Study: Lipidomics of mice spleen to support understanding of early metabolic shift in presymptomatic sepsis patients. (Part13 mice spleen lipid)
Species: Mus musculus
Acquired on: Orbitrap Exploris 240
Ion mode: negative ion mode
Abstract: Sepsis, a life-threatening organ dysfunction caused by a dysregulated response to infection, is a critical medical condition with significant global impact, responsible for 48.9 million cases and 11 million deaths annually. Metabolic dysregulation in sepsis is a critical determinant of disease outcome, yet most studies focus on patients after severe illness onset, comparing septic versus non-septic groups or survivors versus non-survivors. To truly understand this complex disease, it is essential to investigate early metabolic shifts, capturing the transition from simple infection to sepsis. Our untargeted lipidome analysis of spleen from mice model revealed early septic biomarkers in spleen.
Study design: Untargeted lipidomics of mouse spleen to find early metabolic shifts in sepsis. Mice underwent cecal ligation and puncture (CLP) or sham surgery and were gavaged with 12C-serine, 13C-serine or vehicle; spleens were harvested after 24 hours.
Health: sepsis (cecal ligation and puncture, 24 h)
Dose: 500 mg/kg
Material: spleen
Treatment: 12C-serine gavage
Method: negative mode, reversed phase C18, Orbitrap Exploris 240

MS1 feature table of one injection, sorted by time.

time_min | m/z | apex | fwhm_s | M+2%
14.56 | 684.607 | 2.4e5 | 4 | 50
14.56 | 207.837 | 1.3e5 | 10 | -
14.57 | 1161.165 | 6.3e5 | 11 | -
14.59 | 1233.257 | 7.9e5 | 5 | -
14.59 | 1117.210 | 1.8e5 | 8 | 35
14.59 | 1163.164 | 1.7e5 | 11 | -
14.59 | 1367.159 | 1.3e5 | 5 | -
14.59 | 1315.210 | 1.3e5 | 9 | 61
14.60 | 1331.306 | 6.5e5 | 4 | -
14.60 | 1340.188 | 5.2e5 | 4 | -
14.60 | 1332.172 | 3.6e5 | 4 | 86
14.60 | 1350.232 | 3.6e5 | 4 | -
14.60 | 1330.171 | 2.0e5 | 5 | -
14.60 | 1115.211 | 1.4e5 | 9 | -
14.60 | 668.620 | 1.3e5 | 4 | -
14.61 | 748.402 | 2.1e5 | 4 | -
14.61 | 1026.163 | 2.0e5 | 10 | -
14.61 | 1028.160 | 1.3e5 | 7 | -
14.62 | 1302.245 | 3.5e5 | 6 | 80
14.62 | 1225.227 | 3.1e5 | 6 | 61
14.62 | 1223.228 | 2.1e5 | 5 | -
14.65 | 697.609 | 1.3e5 | 5 | -
14.66 | 680.620 | 7.8e5 | 4 | 15
14.66 | 670.591 | 2.7e5 | 3 | 29
14.67 | 225.025 | 1.1e6 | 3 | -
14.67 | 297.047 | 9.7e5 | 3 | -
14.67 | 1293.225 | 8.1e5 | 4 | -
14.67 | 240.059 | 6.3e5 | 3 | -
14.67 | 1173.289 | 4.9e5 | 3 | 99
14.67 | 1458.204 | 4.1e5 | 21 | -
14.67 | 310.931 | 4.1e5 | 107 | -
14.67 | 203.087 | 3.8e5 | 5 | -
14.67 | 387.097 | 2.6e5 | 3 | -
14.67 | 1471.609 | 2.4e5 | 3 | -
14.67 | 1482.344 | 2.2e5 | 4 | -
14.67 | 298.047 | 1.9e5 | 3 | -
14.67 | 877.216 | 1.6e5 | 3 | 44
14.67 | 1248.304 | 1.6e5 | 3 | 103
14.67 | 1101.272 | 1.6e5 | 3 | -
14.67 | 951.235 | 1.3e5 | 3 | 105
